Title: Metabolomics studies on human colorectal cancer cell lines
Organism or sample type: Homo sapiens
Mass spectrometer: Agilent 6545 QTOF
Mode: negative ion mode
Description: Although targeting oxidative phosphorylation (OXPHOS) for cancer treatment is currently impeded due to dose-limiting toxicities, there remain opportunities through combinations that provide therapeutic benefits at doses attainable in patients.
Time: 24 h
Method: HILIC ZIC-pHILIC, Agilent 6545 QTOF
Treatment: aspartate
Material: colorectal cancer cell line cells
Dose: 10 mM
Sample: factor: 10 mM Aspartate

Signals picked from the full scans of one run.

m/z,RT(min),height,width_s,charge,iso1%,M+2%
121.043,2.13,4.7e3,11,-,-,-
503.075,2.13,4.1e3,6,-,-,-
456.081,2.13,3.3e3,20,-,-,-
373.034,2.13,2.5e3,5,-,-,-
282.060,2.14,6.3e3,8,-,-,-
269.007,2.14,2.7e3,6,-,-,-
518.070,2.15,3.3e3,7,-,-,-
471.966,2.15,3.0e3,5,-,-,-
281.058,2.16,3.7e3,5,-,-,-
268.010,2.17,9.9e3,18,-,-,-
231.004,2.17,5.8e3,18,-,-,-
247.454,2.17,4.1e3,7,-,-,-
256.060,2.17,2.4e3,10,-,-,-
254.015,2.21,3.5e3,14,-,-,-
562.898,2.22,5.1e3,15,-,-,-
478.063,2.22,4.0e3,10,-,-,-
417.575,2.24,3.3e3,9,-,-,-
239.158,2.24,2.8e3,32,-,-,-
281.001,2.27,4.0e3,16,-,-,-
352.096,2.27,3.4e3,11,-,-,-
457.065,2.29,2.6e3,15,-,-,-
251.030,2.33,6.0e3,33,-,-,-
234.988,2.33,4.3e3,33,-,-,-
444.995,2.33,4.3e3,19,-,-,-
477.726,2.33,2.9e3,11,-,-,-
111.001,2.34,3.2e3,68,-,-,-
325.204,2.35,2.5e3,15,-,-,-
352.098,2.36,4.0e3,3,-,-,-
190.998,2.36,3.1e3,31,-,-,-
471.966,2.38,4.4e3,11,-,-,-
225.004,2.40,3.0e3,9,-,-,-
394.998,2.41,4.4e3,39,-,-,-
135.985,2.41,3.4e3,60,-,-,-
807.991,2.42,3.1e3,69,-,-,-
225.012,2.42,2.7e3,18,-,-,-
494.993,2.43,3.8e3,8,-,-,-
469.944,2.43,2.6e3,19,-,-,-
436.109,2.44,7.5e3,8,-,-,-
471.942,2.49,9.9e3,55,-,-,-
281.001,2.50,3.6e3,13,-,-,-
235.024,2.53,3.2e3,6,-,-,-
828.990,2.55,3.0e3,64,-,-,-
86.011,2.57,9.4e3,66,-,-,-
342.047,2.58,4.2e3,6,-,-,-
331.000,2.59,2.6e3,8,-,-,-
94.993,2.60,3.8e3,80,-,-,-
105.017,2.62,2.8e3,45,-,-,-
122.967,2.65,3.6e3,46,-,-,-
508.058,2.65,2.4e3,34,-,-,-
436.110,2.66,4.9e3,4,-,-,-
295.002,2.67,2.6e3,13,-,-,-
329.114,2.69,4.3e3,15,-,-,-
342.047,2.73,3.9e3,12,-,-,-
87.018,2.74,4.7e3,51,-,-,-
498.977,2.74,3.8e3,34,-,-,-
594.989,2.75,2.5e3,8,-,-,-
498.952,2.77,7.1e3,52,-,-,-
166.054,2.78,5.0e3,56,-,-,-
219.010,2.78,4.8e3,35,-,-,-
562.898,2.78,3.1e3,5,-,-,-
207.994,2.78,3.1e3,55,-,-,-
174.024,2.78,2.8e3,49,-,-,-
416.111,2.79,5.4e3,7,-,-,-
129.021,2.79,2.8e3,51,-,-,-
131.027,2.80,6.3e3,47,-,-,-
436.109,2.80,4.9e3,3,-,-,-
164.999,2.80,3.6e3,28,-,-,-
130.017,2.83,9.3e3,49,-,-,-
218.993,2.83,8.8e3,47,-,-,-
444.994,2.83,3.5e3,7,-,-,-
163.988,2.84,3.8e3,37,-,-,-
209.009,2.85,2.6e3,40,-,-,-
219.011,2.86,4.4e3,12,-,-,-
208.990,2.86,4.2e3,53,-,-,-
469.944,2.86,2.7e3,44,-,-,-
175.020,2.87,3.3e3,43,-,-,-
938.004,2.89,3.2e3,70,-,-,-
217.997,2.91,7.4e3,47,-,-,-
218.014,2.91,3.8e3,47,-,-,-
250.976,2.91,2.9e3,17,-,-,-
164.984,2.93,7.3e3,51,-,-,-
353.078,2.93,2.8e3,56,-,-,-
599.155,2.94,2.5e3,14,-,-,-
418.099,2.96,8.2e3,8,-,-,-
352.097,2.96,5.6e3,36,-,-,-
352.075,2.97,1.1e4,54,-,-,-
233.039,2.97,2.5e3,10,-,-,-
87.007,2.98,7.8e3,51,-,-,-
130.031,2.98,4.5e3,44,-,-,-
544.992,3.00,3.2e3,5,-,-,-
245.917,3.00,2.6e3,53,-,-,-
132.923,3.00,2.5e3,58,-,-,-
135.971,3.01,6.0e3,66,-,-,-
112.015,3.01,3.3e3,34,-,-,-
326.050,3.02,4.4e3,18,-,-,-
343.053,3.02,2.5e3,7,-,-,-
126.919,3.03,5.7e3,49,-,-,-
416.111,3.03,4.7e3,7,-,-,-
165.018,3.03,2.7e3,6,-,-,-
343.028,3.03,2.5e3,15,-,-,-
